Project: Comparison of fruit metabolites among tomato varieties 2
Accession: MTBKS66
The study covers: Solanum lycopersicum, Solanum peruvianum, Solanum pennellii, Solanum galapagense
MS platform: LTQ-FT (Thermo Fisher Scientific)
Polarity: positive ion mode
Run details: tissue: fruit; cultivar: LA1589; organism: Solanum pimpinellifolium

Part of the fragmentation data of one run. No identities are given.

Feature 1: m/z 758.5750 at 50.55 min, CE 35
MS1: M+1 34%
major: m/z 496.4512, 281.1906, 502.3856
moderate: m/z 617.8832, 592.4495, 422.1361, 598.6103, 712.3355, 308.7419, 735.3946, 600.5009, 596.0262, 739.4977, 429.1765

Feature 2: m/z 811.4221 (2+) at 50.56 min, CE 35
major: m/z 736.7936, 680.3663
moderate: m/z 737.4597, 788.5250, 1165.4662, 722.9268
minor: m/z 666.3644, 1222.4924, 1166.6357, 1164.4548, 794.1324, 1066.4713, 727.8923, 728.5263

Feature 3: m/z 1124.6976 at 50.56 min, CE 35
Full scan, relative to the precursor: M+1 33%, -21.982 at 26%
major: m/z 1066.5898
moderate: m/z 1065.7238, 1106.6464
minor: m/z 995.5486, 1105.7139, 1096.4489, 1067.6770, 1038.6093

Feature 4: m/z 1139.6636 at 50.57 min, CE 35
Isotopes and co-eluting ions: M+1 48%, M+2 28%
major: m/z 1081.5398
moderate: m/z 1121.5630
minor: m/z 1010.5581, 1082.5830, 1053.5701, 1111.5249

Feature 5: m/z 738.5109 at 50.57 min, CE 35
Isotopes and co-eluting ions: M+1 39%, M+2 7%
major: m/z 597.4011

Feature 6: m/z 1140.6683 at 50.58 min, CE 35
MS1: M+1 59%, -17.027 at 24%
major: m/z 1082.6199
moderate: m/z 1081.7573, 1122.6178, 1121.7600
minor: m/z 1011.5854, 1112.5845, 1054.5325, 1083.5435

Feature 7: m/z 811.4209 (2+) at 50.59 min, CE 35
major: m/z 736.8047
moderate: m/z 680.2299, 737.4506, 788.3125, 680.9682, 1165.4844, 666.1500
minor: m/z 722.8445, 793.5441, 788.9911, 1222.4670, 728.0851, 1164.4924, 1166.4767

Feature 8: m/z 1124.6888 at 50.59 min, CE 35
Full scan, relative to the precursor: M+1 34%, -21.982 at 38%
major: m/z 1066.5901
moderate: m/z 1065.5894, 1106.6331
minor: m/z 1105.7454, 995.6252, 1038.5978, 1096.7543, 994.5518, 1067.5541

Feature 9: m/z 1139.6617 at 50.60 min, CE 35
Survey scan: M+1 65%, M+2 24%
major: m/z 1081.5651
moderate: m/z 1121.5856
minor: m/z 1010.5918, 1111.6096, 1082.6003, 1053.5527

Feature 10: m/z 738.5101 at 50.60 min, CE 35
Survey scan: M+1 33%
major: m/z 597.4083

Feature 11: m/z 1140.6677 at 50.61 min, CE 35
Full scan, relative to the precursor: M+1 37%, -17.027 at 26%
major: m/z 1082.5607
moderate: m/z 1122.6924, 1081.5438, 1122.0729
minor: m/z 1011.5308, 1112.6023, 1054.5928, 1083.6082

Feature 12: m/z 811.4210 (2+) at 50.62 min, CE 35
major: m/z 736.8011, 680.3980
moderate: m/z 737.4965, 788.5086, 1165.5419
minor: m/z 722.8701, 666.5689, 1222.5813, 1066.5433, 1166.5400, 1164.5352, 793.5951, 995.5225, 665.9614

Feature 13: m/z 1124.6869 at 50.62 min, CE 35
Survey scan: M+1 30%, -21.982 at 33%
major: m/z 1066.5989, 1065.6262
moderate: m/z 1106.5909, 1105.6058
minor: m/z 995.5896, 994.5863, 1038.6045, 1096.5505, 1095.5582, 1037.5485, 863.5253, 1067.6594

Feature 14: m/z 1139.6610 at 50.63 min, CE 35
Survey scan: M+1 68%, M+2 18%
major: m/z 1081.5400
moderate: m/z 1121.5743
minor: m/z 1010.4668, 1111.5376, 1053.5676, 1082.5398

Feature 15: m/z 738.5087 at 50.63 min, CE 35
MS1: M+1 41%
major: m/z 597.4053

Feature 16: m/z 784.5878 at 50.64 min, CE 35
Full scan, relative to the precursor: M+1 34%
major: m/z 283.2935, 502.3795, 523.4322, 504.4416, 524.3034, 522.3406
moderate: m/z 643.3527, 591.3968, 766.5941, 469.2621, 561.4888, 443.5136, 554.3406, 499.7858

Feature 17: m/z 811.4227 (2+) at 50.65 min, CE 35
major: m/z 736.7723, 680.3027
moderate: m/z 737.4846, 788.5528, 666.4486, 1165.5146
minor: m/z 722.9955, 681.0116, 1164.5588, 1066.5134, 793.6240, 1222.5244, 802.0073, 728.6848

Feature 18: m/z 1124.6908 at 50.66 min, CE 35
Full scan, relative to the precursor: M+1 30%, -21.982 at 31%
major: m/z 1066.6384
moderate: m/z 1065.8501, 1106.6172
minor: m/z 995.5895, 1105.7545, 1067.6189, 1038.6704, 1096.5874

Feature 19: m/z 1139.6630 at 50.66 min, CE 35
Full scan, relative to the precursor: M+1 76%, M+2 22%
major: m/z 1081.5590
moderate: m/z 1121.5710
minor: m/z 1010.4854, 1082.5275, 1053.6306, 1111.5565

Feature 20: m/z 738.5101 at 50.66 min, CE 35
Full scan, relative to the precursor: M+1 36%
major: m/z 597.4653

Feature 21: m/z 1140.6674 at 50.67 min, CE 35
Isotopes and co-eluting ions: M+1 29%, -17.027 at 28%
major: m/z 1082.5552
moderate: m/z 1122.5854, 1081.5543
minor: m/z 1121.6780, 1011.5215, 1054.6385, 1112.6980

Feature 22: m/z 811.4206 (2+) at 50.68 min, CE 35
major: m/z 736.7966, 680.3911
moderate: m/z 737.4783, 1165.5820, 788.4487
minor: m/z 666.2089, 793.7391, 1222.6056, 723.1437, 1164.5486, 1066.4468, 1166.7012, 681.4178, 666.9692

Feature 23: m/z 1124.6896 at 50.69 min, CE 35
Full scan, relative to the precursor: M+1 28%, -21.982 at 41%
major: m/z 1066.5983
moderate: m/z 1065.5938, 1106.5966
minor: m/z 1105.5701, 995.5901, 1038.6748, 994.6140, 1067.5596, 1096.5966

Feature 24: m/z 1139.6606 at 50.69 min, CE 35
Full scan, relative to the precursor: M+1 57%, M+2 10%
major: m/z 1081.5696
moderate: m/z 1121.6223
minor: m/z 1010.5543, 1053.4972, 1082.4397, 1111.5459

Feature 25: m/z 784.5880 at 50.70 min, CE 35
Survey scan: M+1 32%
major: m/z 766.2872, 548.2340, 524.3060, 502.3990, 522.3021, 764.4532
moderate: m/z 671.4334, 553.6165, 501.2719, 643.4647, 520.3229, 732.5920, 743.0363, 560.7680

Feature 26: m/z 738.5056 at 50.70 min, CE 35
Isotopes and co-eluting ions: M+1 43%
major: m/z 597.4321

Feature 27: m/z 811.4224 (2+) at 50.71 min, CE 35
major: m/z 736.7648, 680.2554
moderate: m/z 737.5849, 788.4743, 1165.5299, 666.2435
minor: m/z 680.9942, 722.7760, 1164.5363, 1222.4720, 1066.4751, 793.6812, 1065.4761, 1166.5442

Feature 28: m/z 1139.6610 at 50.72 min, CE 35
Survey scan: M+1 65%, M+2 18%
major: m/z 1081.5439
moderate: m/z 1121.6080
minor: m/z 1010.5354, 1053.5183, 1111.5157, 1082.5525

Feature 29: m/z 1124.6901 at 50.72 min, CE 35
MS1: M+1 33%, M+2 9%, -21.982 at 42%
major: m/z 1066.5833
moderate: m/z 1065.5800, 1106.6388
minor: m/z 1105.7750, 995.6255, 1096.6968, 1038.7188, 1067.5739, 994.5869

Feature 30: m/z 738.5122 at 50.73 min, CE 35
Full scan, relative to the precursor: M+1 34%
major: m/z 597.4011

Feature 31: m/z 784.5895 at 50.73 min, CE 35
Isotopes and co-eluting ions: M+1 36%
major: m/z 283.3447, 502.3461, 504.2407, 524.2161, 643.4819
moderate: m/z 732.2925, 632.6776, 766.2424, 522.3979, 560.4703, 520.3532, 523.2329, 689.2459, 319.3605

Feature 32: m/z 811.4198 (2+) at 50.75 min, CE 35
major: m/z 736.7224, 680.2269
moderate: m/z 737.4343, 788.5219, 1165.5256, 680.9186
minor: m/z 666.2271, 1222.5137, 722.7647, 723.5804, 793.5538, 1164.4590, 1166.5381, 666.9333

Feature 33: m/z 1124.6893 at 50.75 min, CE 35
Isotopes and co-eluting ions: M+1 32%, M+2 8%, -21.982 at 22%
major: m/z 1066.6571
moderate: m/z 1106.5790, 1066.0348
minor: m/z 995.7061, 1067.5632, 1038.6671, 1096.6187, 864.5118

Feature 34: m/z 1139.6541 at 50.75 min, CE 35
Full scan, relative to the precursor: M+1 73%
major: m/z 1081.5386
moderate: m/z 1121.5723
minor: m/z 1010.5715, 1053.6204, 1082.5011, 1111.6387

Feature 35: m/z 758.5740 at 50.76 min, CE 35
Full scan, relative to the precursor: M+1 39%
major: m/z 502.3002, 617.7687
moderate: m/z 547.3174, 339.1981, 749.7507, 618.5927, 480.2854, 699.0696, 670.5964, 496.5088, 576.0469, 740.2237, 625.6144
minor: m/z 503.3235

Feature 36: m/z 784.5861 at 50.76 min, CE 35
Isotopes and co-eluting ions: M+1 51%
major: m/z 283.2865
moderate: m/z 520.3584, 643.5062, 502.2441, 554.1241, 504.2819, 522.0506, 625.2275, 766.2220, 732.1186, 553.4886, 622.5065, 364.3366, 469.4612

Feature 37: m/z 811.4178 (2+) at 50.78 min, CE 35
major: m/z 736.7474, 680.2886
moderate: m/z 737.4924, 788.5475, 1165.5620, 723.0010
minor: m/z 681.0206, 666.2269, 1164.5229, 1222.5769, 1066.5048, 793.9320, 727.7927, 1166.4723

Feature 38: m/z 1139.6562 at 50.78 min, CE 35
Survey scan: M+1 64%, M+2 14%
major: m/z 1081.5500
moderate: m/z 1121.5912
minor: m/z 1111.5835, 1010.4634, 1053.5933, 1082.6460

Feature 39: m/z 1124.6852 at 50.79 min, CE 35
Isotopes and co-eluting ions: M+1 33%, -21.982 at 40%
major: m/z 1066.6130
moderate: m/z 1106.6572, 1065.6833
minor: m/z 1106.0232, 995.5828, 1038.6221, 1067.5656, 1096.5874

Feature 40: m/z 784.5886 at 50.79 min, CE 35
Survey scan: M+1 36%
major: m/z 504.2775, 766.4949, 643.0700, 554.0898, 501.3220, 760.8986, 522.2677, 502.4393
moderate: m/z 591.4767, 592.5227, 528.3862, 500.3192, 559.8779, 523.4567

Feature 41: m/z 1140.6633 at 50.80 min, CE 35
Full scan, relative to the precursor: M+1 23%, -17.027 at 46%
major: m/z 1082.5828
moderate: m/z 1081.6306, 1122.6011, 1121.7822
minor: m/z 1054.6189, 1011.6621, 1112.6089, 1083.5610, 1010.6825

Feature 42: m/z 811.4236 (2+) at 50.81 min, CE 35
major: m/z 736.9581
moderate: m/z 680.2447, 1165.5159, 788.5818
minor: m/z 680.9932, 666.1837, 722.7208, 1222.5765, 793.6143, 1164.4641, 1166.5320, 667.0072, 737.9482, 1066.4929

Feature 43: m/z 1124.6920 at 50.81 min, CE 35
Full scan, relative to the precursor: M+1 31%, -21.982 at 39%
major: m/z 1066.6282
moderate: m/z 1106.6311, 1065.5873
minor: m/z 995.5994, 1105.8628, 1096.6364, 1038.6682, 1067.5992, 994.6699

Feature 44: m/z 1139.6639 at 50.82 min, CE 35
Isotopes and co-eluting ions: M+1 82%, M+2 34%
major: m/z 1081.5029
moderate: m/z 1121.6123
minor: m/z 1010.4624, 1111.5657, 1053.5247, 1082.6296

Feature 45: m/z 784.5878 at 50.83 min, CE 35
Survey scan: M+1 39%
major: m/z 553.7814, 643.3329, 504.5899, 283.2360, 502.0725, 766.5668
moderate: m/z 468.5054, 591.3806, 732.1054, 710.1615, 599.5679, 524.2607, 765.4184, 500.4527

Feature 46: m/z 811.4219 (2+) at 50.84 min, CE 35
major: m/z 736.8124
moderate: m/z 680.2189, 788.4971, 737.5247, 1165.5317, 681.1005
minor: m/z 666.1927, 722.7349, 1222.5254, 1164.4595, 728.0980, 1066.4822, 794.0737, 723.4748

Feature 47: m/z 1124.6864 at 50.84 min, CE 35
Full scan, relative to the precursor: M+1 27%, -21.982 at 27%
major: m/z 1066.5596
moderate: m/z 1106.5551
minor: m/z 1065.6661, 995.5830, 1096.6263, 1038.6517, 1067.6648, 864.4996

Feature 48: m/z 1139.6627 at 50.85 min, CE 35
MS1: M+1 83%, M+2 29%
major: m/z 1081.5242
moderate: m/z 1121.5696
minor: m/z 1010.5468, 1082.5618, 1111.5990, 1053.5980

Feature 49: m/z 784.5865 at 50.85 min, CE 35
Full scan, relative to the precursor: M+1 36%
major: m/z 283.3525, 504.4565
moderate: m/z 766.3052, 724.3632, 622.3935, 625.4269, 558.1528, 468.3619, 522.4818, 747.4359, 456.3904, 643.4719, 491.3649, 502.2321

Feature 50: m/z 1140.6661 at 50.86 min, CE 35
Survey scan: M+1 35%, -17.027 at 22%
major: m/z 1082.6061
moderate: m/z 1122.6984, 1081.7306, 1122.0891
minor: m/z 1011.5171, 1054.5814, 1112.6355, 1083.6130

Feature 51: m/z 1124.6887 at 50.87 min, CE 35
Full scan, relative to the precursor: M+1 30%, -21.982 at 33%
major: m/z 1066.6143, 1065.6360
moderate: m/z 1106.5712
minor: m/z 1105.5852, 995.7150, 994.7880, 1038.6580, 1096.5378, 1067.5549

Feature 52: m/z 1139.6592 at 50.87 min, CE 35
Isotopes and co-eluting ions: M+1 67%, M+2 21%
major: m/z 1081.5562
moderate: m/z 1121.5858
minor: m/z 1010.5627, 1082.5883, 1053.5996, 1111.5173

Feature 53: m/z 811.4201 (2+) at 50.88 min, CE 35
major: m/z 736.9380
moderate: m/z 680.2275
minor: m/z 1165.5454, 666.2480, 681.0101, 788.2897, 722.7756, 1164.6172, 793.5747, 1222.5098, 788.9246, 1066.3964, 723.4682, 1166.5398

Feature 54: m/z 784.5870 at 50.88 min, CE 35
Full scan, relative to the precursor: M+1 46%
major: m/z 766.2031, 643.4933, 502.4420
moderate: m/z 504.1964, 520.2584, 501.3926, 756.1883, 553.3065, 601.3111, 733.5944, 397.7111, 714.4675, 522.6135, 750.1708

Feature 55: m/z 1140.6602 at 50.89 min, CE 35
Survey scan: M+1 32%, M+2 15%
major: m/z 1082.5696, 1081.5066
moderate: m/z 1122.6001, 1121.5994
minor: m/z 1010.5234, 1011.5331, 1054.6038, 1111.6171, 1112.6542, 1053.6260

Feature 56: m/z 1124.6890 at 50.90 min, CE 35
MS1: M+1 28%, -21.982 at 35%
major: m/z 1066.6075
moderate: m/z 1106.5245, 1065.7822
minor: m/z 995.7090, 1096.6285, 1067.6381, 1038.6438, 1062.7888

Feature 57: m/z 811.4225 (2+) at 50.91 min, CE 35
major: m/z 737.0292, 680.4245
moderate: m/z 788.5790, 1165.5283, 736.3100
minor: m/z 722.9551, 666.2220, 1164.5557, 1066.4443, 794.0447, 1166.4730, 1222.5896, 995.4763, 727.8810

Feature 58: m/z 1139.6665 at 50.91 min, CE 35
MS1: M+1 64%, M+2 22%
major: m/z 1081.5697
moderate: m/z 1121.5908
minor: m/z 1010.5315, 1082.6244, 1111.5388, 1053.4916

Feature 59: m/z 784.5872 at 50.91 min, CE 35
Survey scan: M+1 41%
major: m/z 502.4285, 766.2438, 643.4911
moderate: m/z 732.2089, 504.4109, 283.3257, 500.4915, 767.3950, 553.2706, 738.6802, 684.2469, 756.5832, 714.5120, 656.7572

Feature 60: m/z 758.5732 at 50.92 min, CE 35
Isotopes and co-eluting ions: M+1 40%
major: m/z 502.3727
moderate: m/z 496.3417, 547.1711, 281.0536, 422.1085, 480.4611, 397.0650, 554.1509
minor: m/z 735.8931, 630.0687, 737.2122, 523.0923, 325.0734, 600.7068
